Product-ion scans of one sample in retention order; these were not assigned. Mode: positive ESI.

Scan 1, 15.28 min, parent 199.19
m/z: 96.9315 98.0752 109.0351 120.9518 122.1061 125.0480 135.1584 138.9102 153.1206 157.0108 157.9348 163.0569 171.1876 181.0444
rel_int: 17 6 6 7 6 6 15 7 15 13 12 10 13 100

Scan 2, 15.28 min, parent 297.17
m/z: 191.0541 209.1392 219.0390 223.0571 233.1493 237.1106 239.0802 251.1014 255.1726 261.0317 265.2905 269.3149 279.0321 280.1460
rel_int: 4 5 4 6 5 8 5 17 3 11 3 8 100 7

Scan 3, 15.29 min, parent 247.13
m/z: 159.0730 163.1041 173.1860 183.1649 185.1542 187.1733 190.9947 201.0733 203.0377 204.9777 211.1024 219.0365 229.0239 230.1366
rel_int: 3 3 4 3 3 12 4 12 4 6 8 13 100 4

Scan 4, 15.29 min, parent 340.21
m/z: 267.0100 268.8266 277.1789 278.1954 280.1384 294.1029 295.1507 296.2751 303.9302 304.9209 313.0970 321.2849 322.0595 323.0281
rel_int: 4 4 4 4 4 11 15 13 10 19 4 5 100 69

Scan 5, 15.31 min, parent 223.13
m/z: 135.0260 137.0285 139.0617 149.0691 159.0987 161.1994 163.0147 165.1002 167.1591 177.0407 181.0863 187.0995 195.0462 205.0673
rel_int: 3 4 15 6 3 4 21 16 6 29 8 6 14 100

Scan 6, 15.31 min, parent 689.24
m/z: 533.1427 535.2985 563.3807 599.3660 608.4052 625.4341 627.3428 642.9173 644.7637 653.1986 654.1080 670.1412 671.1310 672.0707
rel_int: 5 5 5 6 5 12 5 17 15 33 6 41 100 7

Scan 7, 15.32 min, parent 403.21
m/z: 311.2272 315.1158 321.0299 322.9652 339.2089 341.1637 343.1274 357.1976 359.1013 367.1209 370.9958 384.1852 385.1315 385.8155
rel_int: 3 3 5 3 3 6 7 17 11 15 5 4 100 7

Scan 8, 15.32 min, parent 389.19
m/z: 261.2528 281.2517 287.0686 311.1162 315.0955 325.2163 327.1817 329.1404 343.1576 345.1934 353.1385 361.1688 371.1086 371.9127
rel_int: 4 3 5 4 4 4 4 11 17 8 17 5 100 6

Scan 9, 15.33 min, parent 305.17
m/z: 150.9971 189.0272 207.1229 241.1617 245.1191 247.2267 249.1870 259.1767 263.1139 269.1021 277.1295 286.2483 287.1236 287.9983
rel_int: 16 6 24 6 14 5 6 24 8 15 11 8 100 5

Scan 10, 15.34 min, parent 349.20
m/z: 267.2018 285.1581 287.1597 289.2565 295.1079 303.1648 304.1400 305.2150 313.1171 317.1652 321.2454 330.0548 331.1482 332.1569
rel_int: 3 7 3 5 3 12 6 4 12 3 3 3 100 4

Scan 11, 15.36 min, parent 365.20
m/z: 179.0236 276.8880 285.0746 287.0649 301.0225 303.0537 319.1497 320.1358 321.0354 329.1069 333.1657 346.1210 347.1021 348.1638
rel_int: 6 3 3 3 5 4 11 4 4 18 4 10 100 8

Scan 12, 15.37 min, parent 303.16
m/z: 203.0095 215.0956 219.1039 239.0882 243.0515 245.0280 247.1459 257.0518 259.1209 261.1701 267.0968 275.1517 285.0589 286.2049
rel_int: 4 4 4 4 11 8 5 75 4 5 17 7 100 4

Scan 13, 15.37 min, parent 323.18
m/z: 235.2508 240.9348 245.0520 249.0545 259.1463 263.1537 277.0552 278.1249 280.9731 287.1190 291.1158 295.0937 305.1048 305.9364
rel_int: 5 3 15 8 5 19 27 3 6 18 3 14 100 7

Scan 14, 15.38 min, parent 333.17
m/z: 227.2513 241.1507 247.0692 251.1741 269.2047 271.1308 273.0467 287.0911 288.2065 289.1277 297.0757 301.1005 305.1109 315.0396
rel_int: 3 3 3 4 7 5 6 19 3 4 14 5 6 100

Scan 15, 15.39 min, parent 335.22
m/z: 165.0139 239.0572 256.9633 261.2945 263.1666 271.2909 275.1364 281.2564 289.1186 290.1413 291.1561 299.1783 317.1389 318.1695
rel_int: 3 4 4 3 3 8 5 16 17 4 5 27 100 5

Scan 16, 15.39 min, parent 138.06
m/z: 68.8937 95.1051 95.9437 96.9117 110.0775 111.0753 119.9580 121.0443
rel_int: 10 4 100 46 40 14 41 16

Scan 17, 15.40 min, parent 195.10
m/z: 118.9530 135.0554 137.0730 137.9283 149.0564 153.0621 154.0739 159.1212 162.9969 165.1617 167.0332 177.0797 177.8932
rel_int: 87 5 12 3 6 5 3 5 8 2 8 100 2

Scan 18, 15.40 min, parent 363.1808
m/z: 217.1467 259.2290 281.1694 285.2404 299.1546 303.0782 317.2041 318.2085 319.2119 327.1649 335.0946 344.1869 345.0680 346.1478
rel_int: 4 3 3 2 5 4 19 4 4 18 3 11 100 7

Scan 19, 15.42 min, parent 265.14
m/z: 175.0495 187.0653 191.0382 201.1131 205.1113 207.0542 208.9322 219.0655 223.0198 229.0546 237.1293 247.0590 247.9962 250.0325
rel_int: 3 6 3 4 10 3 4 20 5 4 11 100 3 9

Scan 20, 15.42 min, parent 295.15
m/z: 221.1526 230.9925 235.1733 237.1000 249.0506 251.1447 253.2074 259.0898 263.1638 267.1226 276.2191 277.1045 278.0803 280.1455
rel_int: 5 7 13 7 23 6 5 18 5 5 6 100 6 5

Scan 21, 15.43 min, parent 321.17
m/z: 223.1028 231.1022 243.1091 247.1427 257.1378 261.1064 275.0605 276.1160 277.0985 279.0403 285.0741 293.1843 303.0578 304.0069
rel_int: 4 4 6 4 5 12 13 4 5 4 14 7 100 5

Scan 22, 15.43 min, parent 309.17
m/z: 221.1109 227.0632 230.9997 245.2117 247.1488 249.0669 263.1270 265.1727 266.8965 273.0996 281.0927 290.2742 291.0964 292.1499
rel_int: 3 3 5 5 4 7 20 5 6 21 8 11 100 5

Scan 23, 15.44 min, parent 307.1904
m/z: 218.9682 231.1336 233.1262 243.1073 245.2009 247.0521 249.0320 251.1570 261.0638 263.1644 271.0742 279.1361 289.0900 289.9005
rel_int: 3 5 6 6 4 5 11 6 13 5 15 5 100 4

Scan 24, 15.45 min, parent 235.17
m/z: 146.9773 149.0446 160.9958 163.1997 165.0372 175.0163 177.0090 179.1754 189.0652 191.0792 193.0539 199.0438 207.0590 217.1137
rel_int: 6 6 7 4 4 17 5 22 26 9 15 8 11 100

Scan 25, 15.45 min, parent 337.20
m/z: 151.0154 207.0761 235.0555 255.2065 273.1319 277.2068 283.1250 287.0859 291.1736 301.1158 305.1391 309.0990 319.1525 320.1446
rel_int: 3 4 25 3 7 8 5 3 12 21 8 3 100 4

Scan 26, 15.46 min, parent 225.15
m/z: 147.0640 149.1571 152.9513 155.0029 164.9879 166.9543 168.9596 178.9753 181.0509 183.0740 189.0875 197.1757 206.9812 207.9925
rel_int: 6 6 8 4 11 7 8 11 7 12 18 13 100 9

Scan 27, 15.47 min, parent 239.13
m/z: 133.1323 141.0705 163.1004 175.1371 176.9894 179.0086 181.1407 193.0239 195.0279 197.0641 203.1783 206.9929 211.0830 221.0083
rel_int: 5 11 4 4 3 27 4 9 5 9 8 8 6 100

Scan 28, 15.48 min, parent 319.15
m/z: 231.2507 239.0288 247.2540 248.9486 254.9871 257.1951 259.1578 273.1323 275.1275 277.2331 283.0933 289.0974 291.0739 301.1302
rel_int: 3 3 16 3 8 4 4 21 6 3 12 4 7 100

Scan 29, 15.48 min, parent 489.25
m/z: 411.1542 425.0366 426.2327 427.3532 429.1260 431.3546 435.2710 443.1023 444.3131 445.1945 453.1641 470.3622 471.1105 472.2335
rel_int: 5 12 4 4 4 4 3 14 3 6 24 18 100 15

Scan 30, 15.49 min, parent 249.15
m/z: 139.0965 161.1062 175.0321 185.1446 187.1535 189.0962 193.0319 203.0874 205.1384 207.0450 213.2083 220.9928 231.0080 231.9473
rel_int: 5 4 6 4 6 9 5 23 6 6 5 7 100 5

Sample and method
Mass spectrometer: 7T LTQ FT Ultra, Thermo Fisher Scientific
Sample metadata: method: reverse phase LC, positive ESI, FT-ICR; run type: pooled QC
Title: MetaboLights MTBLS281 - GNPS Sponge exhalent seawater contains a unique chemical profile of dissolved organic matter
Repository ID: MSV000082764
